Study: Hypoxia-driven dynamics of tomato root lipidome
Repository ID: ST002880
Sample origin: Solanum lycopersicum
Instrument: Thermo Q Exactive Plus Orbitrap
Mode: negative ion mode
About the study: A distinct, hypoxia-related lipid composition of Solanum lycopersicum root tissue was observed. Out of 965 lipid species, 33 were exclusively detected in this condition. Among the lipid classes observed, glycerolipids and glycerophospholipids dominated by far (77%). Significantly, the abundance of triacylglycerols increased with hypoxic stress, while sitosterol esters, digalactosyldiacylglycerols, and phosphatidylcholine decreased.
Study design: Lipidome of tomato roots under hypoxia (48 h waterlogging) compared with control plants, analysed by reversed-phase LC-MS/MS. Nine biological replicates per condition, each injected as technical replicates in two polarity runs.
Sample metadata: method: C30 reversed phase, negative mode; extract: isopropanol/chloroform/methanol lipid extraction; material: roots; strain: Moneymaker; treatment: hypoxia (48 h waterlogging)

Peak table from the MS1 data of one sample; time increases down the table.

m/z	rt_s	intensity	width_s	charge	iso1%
164.8881	1718	7.3e4	101	-	-
198.8804	1718	5.3e4	94	-	-
213.9102	1720	1.2e5	96	-	-
146.9226	1721	8.6e4	31	-	-
113.0230	1723	3.0e5	13	-	-
598.1915	1726	7.7e4	169	-	-
643.1789	1726	5.8e4	29	-	-
289.8665	1728	2.2e5	172	-	-
112.9458	1730	2.0e5	11	-	-
145.0495	1731	4.3e5	109	-	-
113.0240	1731	1.6e5	10	-	-
355.0737	1731	6.0e4	88	-	-
336.8558	1731	5.7e4	72	-	-
112.9896	1733	9.6e4	49	-	-
314.0973	1734	1.2e5	117	-	-
248.9468	1734	6.7e4	31	-	-
113.0229	1736	2.5e5	15	-	-
137.0233	1738	2.0e5	315	-	-
112.9445	1738	1.8e5	11	-	-
112.9977	1739	7.4e4	24	-	-
248.9735	1739	5.7e4	32	-	-
138.0185	1741	3.5e5	73	-	-
112.9806	1746	2.1e5	52	-	-
154.9727	1747	4.9e5	99	-	-
112.9451	1747	2.0e5	29	-	-
193.8788	1747	7.7e4	122	-	-
112.9976	1747	7.6e4	23	-	-
195.0244	1749	4.0e5	97	-	-
146.9649	1749	1.5e5	136	-	-
257.8191	1749	1.3e5	101	-	-
129.9746	1749	6.9e4	84	-	-
248.9738	1749	5.4e4	15	-	-
288.8651	1751	3.7e5	404	-	-
258.8758	1751	1.1e5	127	-	-
290.8658	1752	5.5e5	349	-	-
286.8655	1752	2.2e5	290	-	-
256.8751	1752	8.3e4	122	-	-
252.8771	1752	6.8e4	97	-	-
234.9237	1752	5.6e4	94	-	-
284.8672	1754	3.2e5	462	-	-
255.8222	1754	1.0e5	128	-	-
292.8680	1756	2.4e5	138	-	-
112.9804	1756	2.0e5	36	-	-
146.9222	1757	6.2e4	18	-	-
155.0340	1757	5.4e4	134	-	-
287.8663	1759	3.5e5	422	-	-
176.9125	1765	1.6e5	6	-	-
112.9802	1767	2.1e5	36	-	-
213.8466	1767	1.3e5	89	-	-
206.8503	1769	4.9e5	139	-	-
259.8157	1770	5.5e4	92	-	-
178.8583	1773	1.7e5	168	-	-
216.8481	1773	1.2e5	112	-	-
179.8595	1773	1.1e5	115	-	-
211.8458	1773	9.6e4	141	-	-
223.0457	1773	9.2e4	1112	-	-
208.8483	1775	3.9e5	154	-	-
112.9458	1775	2.0e5	16	-	-
182.8607	1775	1.1e5	126	-	-
255.8762	1775	8.3e4	114	-	-
112.9448	1781	1.9e5	23	-	-
209.8494	1783	5.4e5	177	-	-
193.8542	1783	5.2e4	105	-	-
182.8561	1785	9.3e4	135	-	-
180.8551	1785	6.2e4	105	-	-
210.8484	1786	5.4e5	198	-	-
112.9978	1786	7.1e4	36	-	-
509.4940	1791	6.6e4	94	-	-
416.2277	1794	2.5e5	264	-	-
190.8552	1794	5.7e4	50	-	-
137.0233	1796	2.2e5	537	-	-
174.8601	1796	1.8e5	118	-	-
196.8539	1796	6.6e4	219	-	-
180.8587	1798	2.7e5	164	-	-
433.3689	1798	6.6e4	163	-	-
113.0238	1801	1.9e5	15	-	-
112.9805	1803	2.2e5	47	-	-
211.8503	1804	2.7e5	180	-	-
214.8460	1804	2.7e5	156	-	-
212.8453	1804	1.1e5	165	-	-
214.8511	1806	3.4e5	154	-	-
176.8583	1806	1.2e5	165	-	-
325.1846	1806	6.9e4	105	-	-
300.9195	1807	1.0e5	201	-	-
453.4317	1807	8.1e4	136	1	46
397.3689	1807	5.5e4	193	-	-
177.8592	1809	1.8e5	139	-	-
495.4787	1809	6.6e4	99	-	-
113.0230	1812	2.9e5	10	-	-
523.5097	1812	5.2e4	138	-	-
166.0501	1814	5.9e4	146	-	-
165.9781	1814	5.6e4	163	-	-
537.5255	1814	5.3e4	147	-	-
138.0185	1815	4.4e5	39	-	-
467.4472	1815	9.4e4	112	1	38
425.4003	1815	7.2e4	92	-	-
112.9804	1819	2.1e5	29	-	-
481.4630	1819	8.2e4	146	-	-
439.4159	1820	8.5e4	110	-	-
239.0672	1822	1.1e5	629	-	-
